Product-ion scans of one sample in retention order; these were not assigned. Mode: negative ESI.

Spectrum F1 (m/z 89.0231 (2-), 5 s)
101.1113=51 100.6842=48 100.6754=58 89.0231=999 85.7528=50 84.6779=59 78.3823=92 78.3104=48
69.9177=55 69.9135=49 68.5704=48 66.2832=54 61.7806=58 60.7291=58 56.7710=58 55.8396=50

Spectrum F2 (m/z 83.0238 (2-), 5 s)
88.9885=45 85.0998=48 84.6826=52 84.6776=55 83.0238=999 78.3851=80 72.1296=55 69.9174=61
69.4422=41 63.8329=49 62.5910=49 62.2134=51 61.7820=46 59.9541=52 53.5105=39 51.9470=37

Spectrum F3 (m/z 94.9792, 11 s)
94.9793=999 76.9687=740

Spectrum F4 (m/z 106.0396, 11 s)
106.0396=999 87.9761=44 69.9148=52 65.0133=191 64.0181=176

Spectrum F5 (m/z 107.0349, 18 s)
107.0351=696 89.1204=33 66.0084=89 65.0132=999

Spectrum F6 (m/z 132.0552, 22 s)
132.0556=999 105.0441=296 91.0288=881 87.8910=135 81.0441=194 80.9443=124 67.0290=807 65.0133=234
62.0946=127 56.9614=146 54.0508=140

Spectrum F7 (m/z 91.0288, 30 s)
91.0289=999 74.9895=134 61.9166=88 57.9432=84 50.0023=504

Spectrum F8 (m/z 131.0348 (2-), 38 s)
131.0349=999 115.5759=70 91.7163=84 89.0188=74 89.0134=370 88.4851=97 85.1027=64 84.6812=116
78.3826=165 78.3529=76 69.9160=102 66.5806=87 65.0132=331 63.4788=71 62.5891=80 60.6189=64

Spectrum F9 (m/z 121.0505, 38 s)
121.0503=999 115.5784=239 112.1988=203 88.4159=283 84.6779=303 78.3832=438 69.9178=249 65.9453=204
64.5390=250 64.1136=243 62.8626=238 60.7271=233 55.8410=206

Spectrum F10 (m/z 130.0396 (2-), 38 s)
130.0396=999 115.5710=167 100.6776=220 88.4873=242 84.6802=292 78.3838=224 71.1308=153 69.9134=215
65.0131=505 63.5537=146 63.4141=184 63.2765=202 63.1381=194 62.2142=217 61.3839=153 59.8905=148
52.6206=145

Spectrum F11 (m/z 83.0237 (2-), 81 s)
93.7199=38 88.4850=70 87.9771=37 84.6692=42 83.0238=999 81.1441=40 79.7552=33 78.3826=54
78.3503=46 67.6398=45 63.8326=36 62.3173=47 53.6163=38

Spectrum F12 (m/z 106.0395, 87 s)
106.0396=999 79.0289=10 69.9144=13 69.8895=9 65.0132=213 64.0179=180 61.9156=10

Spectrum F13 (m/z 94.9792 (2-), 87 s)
94.9792=999 76.9687=869

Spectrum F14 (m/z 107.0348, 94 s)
107.0351=666 66.0085=101 65.0132=999

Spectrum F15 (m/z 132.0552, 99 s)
132.0556=999 121.9452=135 105.0438=229 91.0289=788 81.0443=174 69.9150=164 69.8881=184 67.0289=819
65.0132=166

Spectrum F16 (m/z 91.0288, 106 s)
91.0289=999 88.0266=87 76.8967=72 69.9163=90 66.8798=110 61.9140=82 50.0025=381

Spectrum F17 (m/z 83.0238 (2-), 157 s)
99.8699=38 97.9162=35 90.3491=35 88.4840=54 84.6871=41 83.0238=999 78.3841=38 78.3798=68
64.1153=48 63.8324=42 63.2780=46 63.2748=46 62.3243=50 62.2161=38 53.4053=44

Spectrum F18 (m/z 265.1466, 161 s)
265.1468=999 96.9587=522 79.9560=63

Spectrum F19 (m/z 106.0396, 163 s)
106.0397=999 90.0087=7 79.0290=10 65.0132=201 64.0180=193 54.0610=7

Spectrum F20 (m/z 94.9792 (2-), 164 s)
94.9793=999 76.9687=753

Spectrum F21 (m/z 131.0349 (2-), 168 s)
131.0349=999 115.5924=88 90.8376=94 90.0083=122 89.0130=575 88.4874=195 84.6899=95 82.5685=84
78.3836=151 69.9167=131 65.0133=402 62.7269=108 62.2184=126 61.2523=160 61.2489=84

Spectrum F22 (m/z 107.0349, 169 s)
107.0351=772 66.0084=82 65.0132=999

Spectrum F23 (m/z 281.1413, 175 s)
281.1418=999 96.9587=475 79.9561=62

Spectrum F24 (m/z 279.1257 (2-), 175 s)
303.0383=20 279.1264=999 213.3158=77 207.5942=16 187.2154=17 181.9594=17 166.3048=19 161.3673=16
134.0416=17 100.6813=22 96.9588=532 95.9513=19 94.6826=17 88.4896=17 84.6875=28 79.9560=69
78.3849=33 78.3516=21 69.9173=21 67.1814=23 62.7282=20 62.5897=20 62.2195=20 61.9159=21
53.6169=17

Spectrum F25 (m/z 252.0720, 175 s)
252.0724=741 188.1102=137 79.9560=999

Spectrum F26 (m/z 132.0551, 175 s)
132.0554=999 105.0448=259 91.0288=941 67.0289=855 65.0131=238 60.9885=240 50.0024=202

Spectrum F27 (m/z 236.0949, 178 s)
236.0954=999 192.1139=38 177.0901=47 172.1330=143 170.1164=32 148.0510=46 126.1270=41 79.9561=793
63.9610=31

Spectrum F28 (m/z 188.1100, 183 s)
188.1102=999 170.1174=60 160.1152=66 126.1274=74 124.1118=6 100.0751=12 60.9741=21 59.9900=6

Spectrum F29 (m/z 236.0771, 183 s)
188.1103=268 116.0526=284 79.9561=100 63.9611=999

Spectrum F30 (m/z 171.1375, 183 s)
171.1377=999 134.0408=11 105.0441=10 65.0130=17 61.9152=10

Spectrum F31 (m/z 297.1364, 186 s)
297.1365=999 183.0105=28 96.9587=428 95.9509=14 79.9559=50

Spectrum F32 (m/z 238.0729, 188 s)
219.0687=35 190.1048=216 188.1106=233 134.0408=50 118.0483=216 116.0523=304 65.9569=871 63.9611=999
60.9878=39

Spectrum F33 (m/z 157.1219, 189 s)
157.1221=999 134.0436=9 130.0397=29 116.9733=8 115.0285=17 103.9139=8 66.9545=7 65.0130=9
62.0507=7

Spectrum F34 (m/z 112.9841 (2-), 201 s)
68.9944=999

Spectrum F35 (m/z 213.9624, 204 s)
213.9626=999 150.0006=84 134.0056=533 57.9744=212

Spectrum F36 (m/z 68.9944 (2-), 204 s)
88.6588=28 88.4909=36 88.4324=25 84.6899=44 78.3847=44 74.2596=24 73.8680=22 73.1512=28
68.9944=999 65.2336=22 63.8349=21 63.2760=29 62.7527=20 62.2194=32 62.0998=28 58.0016=21

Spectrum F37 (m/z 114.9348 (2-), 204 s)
134.0383=50 128.5351=37 114.9350=999 107.3941=44 84.6905=51 84.6853=41 78.3849=65 78.3520=60
69.9149=62 67.1801=41 66.5826=36 63.0004=38 62.5904=49 62.2219=36 62.2187=62 61.5153=47
58.9464=40

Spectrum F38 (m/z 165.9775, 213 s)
165.9776=999 134.0056=181 102.0336=18 63.9434=7 57.9744=147

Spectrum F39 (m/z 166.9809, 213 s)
166.9809=999 148.9722=7 135.0093=190 134.0057=20 103.0372=14 85.0986=6 69.9404=6 69.9137=7
68.8788=6 63.9437=6 58.9778=20 58.9741=9 57.9744=140

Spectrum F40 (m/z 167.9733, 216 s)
167.9733=999 136.0014=90 134.0057=105 102.0335=19 65.9391=6 59.9702=75 57.9744=88

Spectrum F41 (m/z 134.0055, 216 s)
134.0056=999 57.9744=546

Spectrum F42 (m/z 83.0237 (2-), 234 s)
88.4870=70 84.6907=76 83.0237=999 78.3804=62 78.3503=63 73.1791=42 69.9151=76 63.8323=55
62.8629=47 62.7938=41 62.5899=72 62.3187=61 62.2220=55 59.1702=41 56.1882=56

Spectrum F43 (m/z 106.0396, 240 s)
106.0396=999 92.9962=11 69.9158=21 65.0132=223 64.0179=224 61.9149=14 60.9881=13

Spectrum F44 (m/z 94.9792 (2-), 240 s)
94.9793=999 76.9687=814

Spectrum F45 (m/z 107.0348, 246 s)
107.0351=744 66.0084=115 65.0132=999

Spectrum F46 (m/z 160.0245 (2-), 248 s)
160.0247=999 134.0362=15 133.0502=22 115.5739=21 100.0567=14 98.0841=15 88.5420=16 79.3653=15
78.3860=17 78.3514=19 76.9513=20 74.5352=15 69.9150=20 69.8905=20 66.5801=19 62.7499=18
62.5900=17 60.5976=15 56.4202=14 53.9428=16

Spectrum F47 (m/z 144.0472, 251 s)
144.0463=999 141.1084=56 116.0526=91 69.9140=69 65.9879=56

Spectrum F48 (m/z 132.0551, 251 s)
132.0551=888 105.0446=310 91.0286=999 69.9153=372 67.0287=864 65.0129=377

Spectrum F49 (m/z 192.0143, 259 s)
165.1582=36 144.0474=736 134.0444=37 91.9598=45 63.9611=999 57.9743=109

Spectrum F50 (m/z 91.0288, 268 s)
91.0288=999 85.9696=110 74.9896=156 69.9147=152 69.8904=96 64.9681=95 50.0024=389

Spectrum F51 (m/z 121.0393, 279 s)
121.0406=999 90.9955=712 87.0747=767 69.9136=778 64.9692=809 61.9154=699

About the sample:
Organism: Mus musculus
Mass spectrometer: Thermo Q Exactive Orbitrap
Sample: health: oxygen-induced retinopathy; strain: C57BL/6J; time: postnatal day 17; treatment: L-serine; dose: 0.6 ug/g body weight; material: retina
Data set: Exogenous L-serine supply protects against retinopathy of prematurity in a murine model
